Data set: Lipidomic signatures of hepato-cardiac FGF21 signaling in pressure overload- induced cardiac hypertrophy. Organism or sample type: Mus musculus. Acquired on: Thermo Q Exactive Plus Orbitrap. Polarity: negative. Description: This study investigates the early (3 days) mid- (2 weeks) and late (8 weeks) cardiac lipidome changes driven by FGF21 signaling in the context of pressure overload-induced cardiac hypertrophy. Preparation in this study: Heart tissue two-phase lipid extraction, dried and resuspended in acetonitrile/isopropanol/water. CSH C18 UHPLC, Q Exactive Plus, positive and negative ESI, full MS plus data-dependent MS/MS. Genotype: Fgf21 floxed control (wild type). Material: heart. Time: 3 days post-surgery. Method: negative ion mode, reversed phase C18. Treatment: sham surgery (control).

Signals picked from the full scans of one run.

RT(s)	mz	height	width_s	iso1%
306	298.866	6.4e4	10	-
307	417.017	9.1e4	89	-
307	816.520	8.5e4	9	-
308	997.476	1.6e5	13	67
308	194.988	1.0e5	132	-
308	962.523	8.8e4	12	55
308	748.514	8.8e4	11	-
308	220.887	7.8e4	7	-
308	221.004	7.8e4	19	-
309	916.534	6.4e4	13	-
309	262.995	1.1e5	70	-
309	858.566	9.8e4	9	-
310	786.509	1.4e5	7	54
310	212.997	1.1e5	4	-
310	183.855	8.5e4	12	-
310	499.021	7.1e4	58	-
310	960.443	6.9e4	6	-
311	230.988	8.7e4	18	-
311	281.006	7.8e4	112	-
311	595.023	6.8e4	12	-
312	245.004	8.8e4	19	-
312	305.003	7.2e4	70	-
312	794.535	6.6e4	7	-
313	307.002	7.3e4	42	-
313	367.004	7.0e4	57	-
313	291.008	1.8e5	42	-
313	377.005	6.5e4	26	-
314	401.006	1.1e5	25	-
314	399.027	7.0e4	54	-
314	451.003	6.7e4	37	-
315	204.989	8.3e4	21	-
315	515.052	7.5e4	57	-
315	381.000	6.6e4	29	-
315	415.002	6.2e4	56	-
316	247.000	1.3e5	121	-
316	152.996	1.2e5	28	-
316	525.056	8.7e4	72	-
316	812.546	6.8e4	7	-
316	169.007	6.6e4	41	-
316	429.017	6.3e4	22	-
316	1025.494	1.5e5	16	-
316	212.997	9.9e4	6	-
316	567.028	7.9e4	4	-
316	365.005	7.2e4	24	-
316	473.043	6.9e4	13	-
316	315.028	6.7e4	60	-
316	535.022	6.2e4	41	-
317	942.549	1.9e5	15	-
317	415.022	1.2e5	86	-
317	513.036	7.9e4	30	-
317	467.034	7.7e4	35	-
317	493.050	7.5e4	24	-
317	319.039	7.0e4	22	-
317	573.038	6.5e4	46	-
317	253.010	6.5e4	75	-
317	565.012	6.4e4	11	-
317	563.034	6.4e4	47	-
318	162.892	2.3e5	12	-
318	173.925	1.8e5	21	-
318	204.940	1.7e5	14	-
318	643.041	8.4e4	101	-
318	248.999	8.3e4	18	-
318	842.535	8.2e4	8	-
318	435.008	7.4e4	60	-
318	495.009	7.1e4	15	-
318	866.532	7.1e4	7	-
318	199.002	6.5e4	80	-
318	581.025	6.3e4	60	-
318	180.972	1.4e5	5	-
318	202.939	1.1e5	8	-
318	483.046	7.9e4	81	-
318	347.034	7.5e4	9	-
318	299.014	7.5e4	20	-
318	200.939	7.1e4	17	-
318	154.973	6.6e4	6	-
318	463.003	6.6e4	23	-
318	655.041	6.3e4	15	-
318	705.038	6.3e4	8	-
319	160.891	1.5e5	14	-
319	305.023	1.4e5	42	-
319	465.018	1.1e5	99	-
319	501.036	1.0e5	34	-
319	493.013	1.0e5	18	-
319	255.006	9.6e4	16	-
319	164.894	9.2e4	16	-
319	763.512	8.2e4	5	-
319	559.022	7.3e4	43	-
320	891.550	1.5e5	6	48
320	257.005	1.1e5	56	-
320	551.034	8.8e4	82	-
320	183.006	8.8e4	85	-
320	443.016	8.0e4	15	-
320	581.044	7.6e4	63	-
320	190.887	7.3e4	18	-
320	313.012	7.2e4	32	-
320	215.092	6.6e4	4	-
320	707.053	6.2e4	12	-
321	1024.493	2.8e5	18	-
321	943.553	1.3e5	17	-
321	265.011	1.2e5	41	-
